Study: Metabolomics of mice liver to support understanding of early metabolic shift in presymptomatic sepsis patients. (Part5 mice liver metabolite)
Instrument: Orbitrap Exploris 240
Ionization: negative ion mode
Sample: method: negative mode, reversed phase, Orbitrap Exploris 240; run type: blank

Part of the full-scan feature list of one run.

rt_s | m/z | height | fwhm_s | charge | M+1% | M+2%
422 | 180.989 | 1.2e5 | 4 | - | - | -
422 | 137.024 | 2.3e4 | 5 | - | - | -
422 | 151.884 | 6.3e4 | 53 | - | - | -
422 | 206.855 | 5.0e4 | 17 | - | - | -
423 | 377.912 | 4.9e4 | 3 | - | - | -
423 | 157.087 | 3.6e4 | 3 | - | - | -
424 | 324.007 | 5.2e4 | 3 | - | - | -
424 | 203.087 | 4.4e4 | 40 | - | - | -
424 | 219.951 | 3.4e4 | 9 | - | - | -
424 | 224.909 | 2.7e4 | 41 | - | - | -
424 | 289.895 | 4.6e4 | 41 | - | - | -
424 | 130.875 | 3.8e4 | 49 | - | - | -
424 | 195.855 | 3.2e4 | 17 | - | - | -
424 | 262.858 | 2.9e4 | 109 | - | - | -
424 | 237.873 | 2.4e4 | 11 | - | - | -
424 | 610.810 | 2.4e4 | 9 | - | - | -
425 | 182.989 | 7.3e4 | 10 | - | - | -
425 | 285.080 | 7.1e4 | 3 | - | - | -
425 | 155.897 | 4.3e4 | 56 | - | - | -
425 | 205.883 | 3.8e4 | 66 | - | - | -
425 | 261.865 | 3.4e4 | 40 | - | - | -
426 | 624.707 | 4.5e4 | 13 | - | - | -
426 | 114.918 | 3.9e4 | 22 | - | - | -
426 | 219.950 | 3.8e4 | 7 | - | - | -
426 | 230.986 | 9.6e4 | 3 | - | - | -
426 | 204.018 | 2.8e4 | 28 | - | - | -
426 | 280.869 | 2.7e4 | 18 | - | - | -
426 | 480.812 | 2.4e4 | 12 | - | - | -
427 | 261.134 | 9.8e4 | 3 | - | - | -
427 | 227.093 | 5.8e4 | 3 | - | - | -
427 | 223.901 | 5.6e4 | 6 | - | - | -
427 | 102.957 | 3.9e4 | 93 | - | - | -
427 | 218.868 | 2.6e4 | 15 | - | - | -
427 | 261.900 | 2.5e4 | 43 | - | - | -
427 | 273.881 | 2.5e4 | 7 | - | - | -
428 | 199.887 | 4.4e4 | 51 | - | - | -
428 | 136.984 | 3.3e4 | 52 | - | - | -
428 | 172.894 | 2.7e4 | 31 | - | - | -
428 | 410.812 | 2.4e4 | 8 | - | - | -
428 | 216.883 | 4.3e4 | 19 | - | - | -
428 | 205.014 | 3.8e4 | 22 | - | - | -
428 | 266.896 | 2.4e4 | 25 | - | - | -
429 | 146.966 | 7.0e4 | 206 | - | - | -
429 | 195.904 | 3.2e4 | 17 | - | - | -
429 | 213.015 | 2.7e4 | 5 | - | - | -
429 | 466.796 | 2.7e4 | 21 | - | - | -
429 | 606.735 | 2.4e4 | 7 | - | - | -
430 | 250.884 | 5.0e4 | 53 | - | - | -
430 | 209.923 | 3.3e4 | 19 | - | - | -
430 | 466.748 | 2.7e4 | 26 | - | - | -
430 | 598.779 | 2.5e4 | 7 | - | - | -
430 | 535.807 | 2.5e4 | 6 | - | - | -
430 | 186.853 | 2.4e4 | 13 | - | - | -
430 | 134.875 | 2.4e4 | 7 | - | - | -
430 | 102.933 | 4.9e4 | 5 | - | - | -
430 | 489.825 | 2.6e4 | 29 | - | - | -
430 | 212.864 | 2.5e4 | 7 | - | - | -
430 | 128.035 | 2.4e4 | 5 | - | - | -
431 | 548.799 | 2.4e4 | 10 | - | - | -
432 | 127.942 | 2.6e4 | 14 | - | - | -
432 | 416.041 | 2.5e4 | 3 | - | - | -
432 | 93.909 | 2.5e4 | 21 | - | - | -
432 | 257.906 | 2.4e4 | 47 | - | - | -
432 | 554.720 | 9.1e4 | 42 | 1 | 20 | -
432 | 212.882 | 4.4e4 | 8 | - | - | -
432 | 608.735 | 3.0e4 | 60 | - | - | -
432 | 134.914 | 2.5e4 | 45 | - | - | -
432 | 143.932 | 2.4e4 | 52 | - | - | -
432 | 477.778 | 2.4e4 | 16 | - | - | -
433 | 343.893 | 2.8e4 | 21 | - | - | -
433 | 348.839 | 2.8e4 | 5 | - | - | -
433 | 121.913 | 2.6e4 | 12 | - | - | -
433 | 355.849 | 2.4e4 | 9 | - | - | -
434 | 210.884 | 5.2e4 | 80 | - | - | -
434 | 152.978 | 4.7e4 | 68 | - | - | -
434 | 263.866 | 2.6e4 | 13 | - | - | -
434 | 294.982 | 5.3e4 | 3 | - | - | -
435 | 103.977 | 2.7e4 | 47 | - | - | -
435 | 134.047 | 2.5e4 | 30 | - | - | -
436 | 249.032 | 7.1e4 | 2 | - | - | -
436 | 223.902 | 6.2e4 | 9 | - | - | -
436 | 199.098 | 3.3e4 | 17 | - | - | -
436 | 165.894 | 3.0e4 | 23 | - | - | -
436 | 241.914 | 2.7e4 | 15 | - | - | -
437 | 321.991 | 8.5e4 | 3 | - | - | -
437 | 102.934 | 6.2e4 | 10 | - | - | -
437 | 287.023 | 6.2e4 | 3 | - | - | -
437 | 299.096 | 5.8e4 | 4 | - | - | -
437 | 270.020 | 5.4e4 | 3 | - | - | -
437 | 146.935 | 3.7e4 | 42 | - | - | -
437 | 328.026 | 3.7e4 | 3 | - | - | -
437 | 321.872 | 3.4e4 | 57 | - | - | -
438 | 223.028 | 9.8e4 | 3 | - | - | -
438 | 125.097 | 7.4e4 | 3 | - | - | -
438 | 329.928 | 7.0e4 | 3 | - | - | -
438 | 209.080 | 6.8e4 | 3 | - | - | -
438 | 230.986 | 4.0e4 | 8 | - | - | -
438 | 112.980 | 2.3e4 | 4 | - | - | -
438 | 155.071 | 5.3e4 | 3 | - | - | -
439 | 130.984 | 3.2e4 | 71 | - | - | -
439 | 616.769 | 2.6e4 | 17 | - | - | -
440 | 362.031 | 6.8e4 | 3 | - | - | -
440 | 255.070 | 5.6e4 | 3 | - | - | -
440 | 340.019 | 5.3e4 | 3 | - | - | -
440 | 519.779 | 2.9e4 | 67 | - | - | -
441 | 145.087 | 6.3e4 | 3 | - | - | -
441 | 133.907 | 4.8e4 | 13 | - | - | -
442 | 303.145 | 6.0e4 | 3 | - | - | -
442 | 167.108 | 3.6e4 | 5 | - | - | -
442 | 136.892 | 2.9e4 | 5 | - | - | -
442 | 205.035 | 3.2e4 | 13 | - | - | -
442 | 243.124 | 2.4e4 | 12 | - | - | -
443 | 112.991 | 2.6e4 | 7 | - | - | -
443 | 389.182 | 2.4e4 | 4 | - | - | -
444 | 255.062 | 1.0e5 | 2 | - | - | -
444 | 371.255 | 6.7e4 | 3 | - | - | -
444 | 259.119 | 3.4e4 | 3 | - | - | -
444 | 385.961 | 9.1e4 | 3 | - | - | -
444 | 241.039 | 4.9e4 | 3 | - | - | -
444 | 171.066 | 3.3e4 | 18 | - | - | -
444 | 271.119 | 2.8e4 | 7 | - | - | -
444 | 231.160 | 2.7e4 | 5 | - | - | -
445 | 185.082 | 9.1e4 | 5 | - | - | -
445 | 112.988 | 5.5e4 | 5 | - | - | -
446 | 273.134 | 2.7e4 | 9 | - | - | -
446 | 210.077 | 5.8e4 | 4 | - | - | -
447 | 251.129 | 5.2e4 | 3 | - | - | -
447 | 243.171 | 4.4e4 | 3 | - | - | -
447 | 313.112 | 3.6e4 | 3 | - | - | -
447 | 84.991 | 3.4e4 | 19 | - | - | -
448 | 431.030 | 5.9e4 | 4 | - | - | -
448 | 415.954 | 5.6e4 | 4 | - | - | -
448 | 300.026 | 5.1e4 | 3 | - | - | -
448 | 239.990 | 4.4e4 | 3 | - | - | -
448 | 257.139 | 3.3e4 | 5 | - | - | -
448 | 152.035 | 4.4e4 | 3 | - | - | -
448 | 403.197 | 4.0e4 | 4 | - | - | -
448 | 530.792 | 3.5e4 | 53 | - | - | -
450 | 186.114 | 5.8e4 | 27 | - | - | -
450 | 253.145 | 2.4e4 | 11 | - | - | -
451 | 168.103 | 8.4e4 | 2 | - | - | -
452 | 269.085 | 5.4e4 | 3 | - | - | -
453 | 185.118 | 1.1e5 | 3 | - | - | -
453 | 294.065 | 7.5e4 | 3 | - | - | -
454 | 188.951 | 5.0e4 | 3 | - | - | -
454 | 293.177 | 2.8e4 | 15 | - | - | -
454 | 417.213 | 7.8e4 | 4 | - | - | -
454 | 488.778 | 2.7e4 | 32 | - | - | -
456 | 345.155 | 1.0e5 | 3 | - | - | -
456 | 152.035 | 8.1e4 | 3 | - | - | -
456 | 133.907 | 6.1e4 | 5 | - | - | -
456 | 287.150 | 5.6e4 | 3 | - | - | -
456 | 159.103 | 4.5e4 | 4 | - | - | -
456 | 343.893 | 3.1e4 | 22 | - | - | -
456 | 330.899 | 2.6e4 | 34 | - | - | -
456 | 338.874 | 2.5e4 | 6 | - | - | -
458 | 462.878 | 9.9e4 | 36 | - | - | -
458 | 221.082 | 8.0e4 | 3 | - | - | -
458 | 202.929 | 2.6e4 | 13 | - | - | -
459 | 239.129 | 7.4e4 | 3 | - | - | -
459 | 481.793 | 2.9e4 | 18 | - | - | -
459 | 598.779 | 2.6e4 | 21 | - | - | -
460 | 333.865 | 2.4e4 | 4 | - | - | -
460 | 480.774 | 2.3e4 | 38 | - | - | -
460 | 520.910 | 3.3e4 | 18 | - | - | -
460 | 392.894 | 2.4e4 | 25 | - | - | -
461 | 413.191 | 7.7e4 | 3 | - | - | -
461 | 223.901 | 5.1e4 | 13 | - | - | -
461 | 241.145 | 3.3e4 | 9 | - | - | -
461 | 284.878 | 3.3e4 | 27 | - | - | -
462 | 329.085 | 1.0e5 | 3 | - | - | -
462 | 532.789 | 3.4e4 | 5 | - | - | -
462 | 314.848 | 2.5e4 | 7 | - | - | -
462 | 325.148 | 2.3e4 | 3 | - | - | -
462 | 530.866 | 6.4e4 | 26 | - | - | -
462 | 598.854 | 4.8e4 | 74 | - | - | -
462 | 477.779 | 2.9e4 | 28 | - | - | -
462 | 576.862 | 2.8e4 | 4 | - | - | -
463 | 415.234 | 4.4e4 | 3 | - | - | -
463 | 586.817 | 2.8e4 | 14 | - | - | -
463 | 86.947 | 2.7e4 | 19 | - | - | -
463 | 173.118 | 9.5e4 | 4 | - | - | -
463 | 283.101 | 7.0e4 | 3 | - | - | -
463 | 470.198 | 2.7e4 | 8 | - | - | -
463 | 121.913 | 2.5e4 | 8 | - | - | -
463 | 324.908 | 2.4e4 | 31 | - | - | -
463 | 204.897 | 2.4e4 | 5 | - | - | -
464 | 519.779 | 3.0e4 | 7 | - | - | -
464 | 452.849 | 2.7e4 | 15 | - | - | -
465 | 166.051 | 2.5e4 | 5 | - | - | -
465 | 416.207 | 8.0e4 | 3 | - | - | -
465 | 121.904 | 6.9e4 | 5 | - | - | -
465 | 241.914 | 5.3e4 | 9 | - | - | -
465 | 348.220 | 4.9e4 | 3 | - | - | -
465 | 102.932 | 4.3e4 | 15 | - | - | -
465 | 171.947 | 4.1e4 | 32 | - | - | -
465 | 127.942 | 4.0e4 | 51 | - | - | -
465 | 385.163 | 3.4e4 | 12 | - | - | -
465 | 218.952 | 2.4e4 | 5 | - | - | -
466 | 131.944 | 3.8e4 | 12 | - | - | -
466 | 270.971 | 2.9e4 | 14 | - | - | -
466 | 666.841 | 2.9e4 | 4 | - | - | -
466 | 184.856 | 2.7e4 | 14 | - | - | -
466 | 266.896 | 2.4e4 | 10 | - | - | -
467 | 253.144 | 1.1e5 | 3 | - | - | -
467 | 327.164 | 5.0e4 | 3 | - | - | -
467 | 393.894 | 4.9e4 | 73 | - | - | -
467 | 141.936 | 4.1e4 | 27 | - | - | -
467 | 147.939 | 3.7e4 | 32 | - | - | -
467 | 442.167 | 3.4e4 | 20 | - | - | -
467 | 679.705 | 2.7e4 | 17 | - | - | -
467 | 114.949 | 3.3e4 | 21 | - | - | -
467 | 517.780 | 3.2e4 | 75 | - | - | -
467 | 344.864 | 3.0e4 | 29 | - | - | -
467 | 174.865 | 2.5e4 | 7 | - | - | -
467 | 251.938 | 2.4e4 | 15 | - | - | -
468 | 193.087 | 8.8e4 | 3 | - | - | -
468 | 384.935 | 5.2e4 | 40 | - | - | -
468 | 147.942 | 3.6e4 | 30 | - | - | -
468 | 186.934 | 3.5e4 | 23 | - | - | -
468 | 87.009 | 3.3e4 | 7 | - | - | -
468 | 327.906 | 3.2e4 | 28 | - | - | -
468 | 494.816 | 3.1e4 | 24 | - | - | -
468 | 306.908 | 2.7e4 | 11 | - | - | -
468 | 223.951 | 2.4e4 | 7 | - | - | -
469 | 260.917 | 4.4e4 | 30 | - | - | -
469 | 342.854 | 3.9e4 | 32 | - | - | -
469 | 511.827 | 3.8e4 | 9 | - | - | -
469 | 617.768 | 3.6e4 | 24 | - | - | -
469 | 339.164 | 3.4e4 | 4 | - | - | -
469 | 738.768 | 3.2e4 | 23 | - | - | -
469 | 452.923 | 4.9e4 | 82 | - | - | -
469 | 451.970 | 4.1e4 | 3 | - | - | -
469 | 338.873 | 2.4e4 | 9 | - | - | -
470 | 396.960 | 1.2e5 | 3 | - | - | -
470 | 381.987 | 8.0e4 | 3 | - | - | -
470 | 619.767 | 5.3e4 | 7 | - | - | -
470 | 386.860 | 3.2e4 | 54 | - | - | -
470 | 202.929 | 3.1e4 | 9 | - | - | -
470 | 263.866 | 3.1e4 | 24 | - | - | -
470 | 89.941 | 3.0e4 | 14 | - | - | -
470 | 582.881 | 2.8e4 | 5 | - | - | -
470 | 474.192 | 2.5e4 | 11 | - | - | -
470 | 390.872 | 2.4e4 | 41 | - | - | -
471 | 690.694 | 3.8e4 | 53 | - | - | -
471 | 766.696 | 3.7e4 | 16 | - | - | -
471 | 330.827 | 3.3e4 | 24 | - | - | -
471 | 131.935 | 3.0e4 | 8 | - | - | -
471 | 190.923 | 2.8e4 | 5 | - | - | -
471 | 229.145 | 9.0e4 | 3 | - | - | -
471 | 690.750 | 3.8e4 | 41 | - | - | -
471 | 394.817 | 3.5e4 | 22 | - | - | -
471 | 75.009 | 2.8e4 | 11 | - | - | -
471 | 189.940 | 2.5e4 | 63 | - | - | -
472 | 676.797 | 6.9e4 | 65 | - | - | -
472 | 384.874 | 2.8e4 | 7 | - | - | -
472 | 576.862 | 2.5e4 | 9 | - | - | -
472 | 532.789 | 2.5e4 | 9 | - | - | -
473 | 223.901 | 8.4e4 | 17 | - | - | -
473 | 102.934 | 7.4e4 | 38 | - | - | -
473 | 278.890 | 4.0e4 | 21 | - | - | -
473 | 539.826 | 3.6e4 | 16 | - | - | -
473 | 598.780 | 3.1e4 | 15 | - | - | -
473 | 793.691 | 3.0e4 | 30 | - | - | -
473 | 179.903 | 2.9e4 | 24 | - | - | -
473 | 187.873 | 2.6e4 | 11 | - | - | -
473 | 191.932 | 4.4e4 | 14 | - | - | -
473 | 175.962 | 3.6e4 | 26 | - | - | -
473 | 294.880 | 3.0e4 | 24 | - | - | -
473 | 660.824 | 3.0e4 | 33 | - | - | -
473 | 687.755 | 2.5e4 | 5 | - | - | -
474 | 315.181 | 1.0e5 | 3 | - | - | -
474 | 514.894 | 5.2e4 | 10 | - | - | -
474 | 654.805 | 3.2e4 | 4 | - | - | -
474 | 126.874 | 3.1e4 | 9 | - | - | -
474 | 162.933 | 2.6e4 | 8 | - | - | -
474 | 191.946 | 2.3e4 | 5 | - | - | -
475 | 349.903 | 4.6e4 | 17 | - | - | -
475 | 325.907 | 4.2e4 | 87 | - | - | -
475 | 556.817 | 3.5e4 | 29 | - | - | -
475 | 158.939 | 3.5e4 | 20 | - | - | -
475 | 464.879 | 3.3e4 | 23 | - | - | -
475 | 306.859 | 3.3e4 | 12 | - | - | -
475 | 195.904 | 2.4e4 | 5 | - | - | -
475 | 608.809 | 1.2e5 | 82 | - | - | -
475 | 341.179 | 5.8e4 | 4 | - | - | -
475 | 190.888 | 3.8e4 | 15 | - | - | -
475 | 616.768 | 3.7e4 | 19 | - | - | -
475 | 672.780 | 3.5e4 | 18 | - | - | -
476 | 497.849 | 3.5e4 | 20 | - | - | -
476 | 414.851 | 3.2e4 | 30 | - | - | -
476 | 117.000 | 3.0e4 | 6 | - | - | -
476 | 673.743 | 2.6e4 | 5 | - | - | -
477 | 200.859 | 6.1e4 | 6 | - | - | -
477 | 446.161 | 5.5e4 | 55 | - | - | -
477 | 174.926 | 5.2e4 | 22 | - | - | -
477 | 183.856 | 4.2e4 | 24 | - | - | -
477 | 201.867 | 2.7e4 | 10 | - | - | -
477 | 451.808 | 2.3e4 | 5 | - | - | -
477 | 343.893 | 3.6e4 | 39 | - | - | -
477 | 172.909 | 3.6e4 | 20 | - | - | -
477 | 330.899 | 3.3e4 | 14 | - | - | -
477 | 174.951 | 3.1e4 | 13 | - | - | -
477 | 119.033 | 3.0e4 | 16 | - | - | -
478 | 461.088 | 1.2e5 | 3 | - | - | -
478 | 434.104 | 1.2e5 | 3 | - | - | -
478 | 422.034 | 1.1e5 | 3 | - | - | -
478 | 102.934 | 9.5e4 | 8 | - | - | -
478 | 376.098 | 8.0e4 | 3 | - | - | -
478 | 455.088 | 7.9e4 | 3 | - | - | -
478 | 496.057 | 7.4e4 | 3 | - | - | -
478 | 309.172 | 6.5e4 | 8 | - | - | -
478 | 610.810 | 6.2e4 | 76 | - | - | -
478 | 223.134 | 5.9e4 | 3 | - | - | -
478 | 198.932 | 5.0e4 | 80 | - | - | -
478 | 480.774 | 3.3e4 | 18 | - | - | -
478 | 256.921 | 3.1e4 | 22 | - | - | -
478 | 621.766 | 3.1e4 | 5 | - | - | -
478 | 314.848 | 2.6e4 | 13 | - | - | -
478 | 130.940 | 2.5e4 | 13 | - | - | -
479 | 239.067 | 9.3e4 | 4 | - | - | -
479 | 211.134 | 4.8e4 | 3 | - | - | -
479 | 225.890 | 3.2e4 | 5 | - | - | -
479 | 321.872 | 3.2e4 | 16 | - | - | -
479 | 306.908 | 3.1e4 | 4 | - | - | -
479 | 146.942 | 2.9e4 | 31 | - | - | -
479 | 187.842 | 2.9e4 | 4 | - | - | -
479 | 489.825 | 3.9e4 | 24 | - | - | -
480 | 435.206 | 1.0e5 | 3 | - | - | -
480 | 573.789 | 3.4e4 | 30 | - | - | -
480 | 121.923 | 3.2e4 | 31 | - | - | -
480 | 365.884 | 2.5e4 | 3 | - | - | -
481 | 131.944 | 3.5e4 | 12 | - | - | -
481 | 357.922 | 3.1e4 | 4 | - | - | -
481 | 339.859 | 3.0e4 | 7 | - | - | -
481 | 136.906 | 2.6e4 | 13 | - | - | -
481 | 195.139 | 8.7e4 | 3 | - | - | -
481 | 219.951 | 7.5e4 | 37 | - | - | -
481 | 176.906 | 2.9e4 | 5 | - | - | -
481 | 532.790 | 2.5e4 | 5 | - | - | -
481 | 324.908 | 2.4e4 | 12 | - | - | -
482 | 473.996 | 4.5e4 | 5 | - | - | -
482 | 437.222 | 4.0e4 | 9 | - | - | -
482 | 147.942 | 3.9e4 | 8 | - | - | -
482 | 539.825 | 3.3e4 | 14 | - | - | -
482 | 126.905 | 3.0e4 | 32 | - | - | -
482 | 146.884 | 3.0e4 | 6 | - | - | -
483 | 544.819 | 5.2e4 | 68 | - | - | -
483 | 778.711 | 4.2e4 | 5 | - | - | -
483 | 678.797 | 3.5e4 | 36 | - | - | -
483 | 481.793 | 2.8e4 | 9 | - | - | -
483 | 493.820 | 2.7e4 | 5 | - | - | -
483 | 347.841 | 2.7e4 | 4 | - | - | -
483 | 194.082 | 8.2e4 | 3 | - | - | -
483 | 251.938 | 3.3e4 | 53 | - | - | -
483 | 519.778 | 3.3e4 | 21 | - | - | -
484 | 669.749 | 4.0e4 | 58 | - | - | -
484 | 451.808 | 3.1e4 | 10 | - | - | -
484 | 414.851 | 2.9e4 | 6 | - | - | -
484 | 673.742 | 2.9e4 | 5 | - | - | -
484 | 515.823 | 2.6e4 | 18 | - | - | -
484 | 186.114 | 2.3e4 | 5 | - | - | -
484 | 487.993 | 5.1e4 | 5 | - | - | -
484 | 136.984 | 3.9e4 | 22 | - | - | -
484 | 157.863 | 3.2e4 | 16 | - | - | -
484 | 172.909 | 2.9e4 | 4 | - | - | -
484 | 488.779 | 2.3e4 | 3 | - | - | -
485 | 178.904 | 3.6e4 | 43 | - | - | -
485 | 496.790 | 3.6e4 | 32 | - | - | -
485 | 348.839 | 3.3e4 | 19 | - | - | -
485 | 483.792 | 3.3e4 | 16 | - | - | -
485 | 474.192 | 3.3e4 | 7 | - | - | -
485 | 141.868 | 3.1e4 | 17 | - | - | -
486 | 102.933 | 6.3e4 | 4 | - | - | -
486 | 390.872 | 3.9e4 | 28 | - | - | -
486 | 860.678 | 2.9e4 | 26 | - | - | -
486 | 276.896 | 2.6e4 | 5 | - | - | -
486 | 248.922 | 2.5e4 | 7 | - | - | -
486 | 362.049 | 1.2e5 | 2 | - | - | -
486 | 371.983 | 6.6e4 | 2 | - | - | -
486 | 417.849 | 3.8e4 | 14 | - | - | -
486 | 100.936 | 2.4e4 | 7 | - | - | -
487 | 227.165 | 1.0e5 | 3 | - | - | -
487 | 462.805 | 1.0e5 | 107 | - | - | -
487 | 394.085 | 8.2e4 | 3 | - | - | -
487 | 336.007 | 6.5e4 | 3 | - | - | -
487 | 404.114 | 4.8e4 | 3 | - | - | -
487 | 175.962 | 3.0e4 | 7 | - | - | -
487 | 538.801 | 2.5e4 | 5 | - | - | -
487 | 290.890 | 2.3e4 | 5 | - | - | -
488 | 624.755 | 4.2e4 | 76 | - | - | -
488 | 538.826 | 3.5e4 | 51 | - | - | -
488 | 744.784 | 3.3e4 | 9 | - | - | -
488 | 274.960 | 2.9e4 | 10 | - | - | -
488 | 494.815 | 2.4e4 | 8 | - | - | -
488 | 146.942 | 2.3e4 | 6 | - | - | -
488 | 411.305 | 8.4e4 | 3 | - | - | -
488 | 218.952 | 3.8e4 | 12 | - | - | -
488 | 679.705 | 3.0e4 | 7 | - | - | -
489 | 617.767 | 3.7e4 | 46 | - | - | -
